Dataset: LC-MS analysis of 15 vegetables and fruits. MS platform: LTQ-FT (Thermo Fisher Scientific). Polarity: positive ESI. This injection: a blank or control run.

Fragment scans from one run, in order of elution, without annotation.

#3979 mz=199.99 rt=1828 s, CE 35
{158.78|100.0; 181.87|5.6}

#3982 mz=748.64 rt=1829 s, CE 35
{666.79|27.4; 691.61|31.5; 712.76|31.5; 713.38|39.6; 748.70|100.0}

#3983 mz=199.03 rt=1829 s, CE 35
{68.90|40.1; 80.86|36.5; 82.86|60.6; 92.78|20.3; 94.87|24.5; 96.92|78.2; 99.92|26.7; 106.92|40.9; 110.96|100.0; 120.99|29.6; 125.01|17.0; 128.08|19.0; 157.94|63.7; 163.02|17.9}

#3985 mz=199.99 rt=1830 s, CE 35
{97.02|2.0; 98.02|2.0; 158.90|100.0; 182.08|6.1}

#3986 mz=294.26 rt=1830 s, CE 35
{248.97|100.0; 252.71|3.1; 253.81|5.4; 270.83|2.2; 276.04|4.5}

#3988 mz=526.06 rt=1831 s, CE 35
{177.19|18.7; 220.85|30.9; 242.89|15.6; 304.10|27.9; 309.22|34.6; 327.36|29.6; 328.16|15.2; 339.33|12.4; 348.23|16.6; 367.17|73.4; 385.14|17.9; 386.33|19.1; 508.00|52.7; 509.26|100.0}

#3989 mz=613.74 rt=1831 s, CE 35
{265.13|6.5; 307.35|100.0; 356.98|6.4; 415.20|23.6; 455.30|68.9; 531.62|9.2; 546.11|7.7; 555.94|11.8; 567.27|48.9; 567.89|14.7; 591.43|13.6; 595.63|10.8; 596.39|20.3; 613.51|19.0}

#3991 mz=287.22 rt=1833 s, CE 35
{108.98|9.6; 125.02|7.1; 149.13|15.7; 163.10|18.7; 175.03|12.2; 184.92|9.4; 187.20|8.6; 190.12|6.9; 198.95|18.9; 225.00|25.0; 229.01|12.3; 231.23|8.1; 245.82|26.2; 269.14|100.0}

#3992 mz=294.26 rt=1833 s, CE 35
{231.13|3.1; 249.01|100.0; 252.95|3.4; 253.88|5.5; 275.78|3.7}

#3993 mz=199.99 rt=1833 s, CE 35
{82.99|2.5; 158.32|4.4; 158.93|100.0; 181.85|8.0}

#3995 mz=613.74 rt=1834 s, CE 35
{260.97|15.2; 281.10|12.4; 305.41|60.9; 306.60|15.5; 307.40|100.0; 308.63|23.2; 309.25|15.4; 397.43|12.6; 404.18|16.4; 544.22|17.9; 571.46|12.9; 595.74|18.4; 597.46|43.7; 613.55|25.7}

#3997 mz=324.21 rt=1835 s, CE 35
{212.01|3.9; 268.12|100.0}
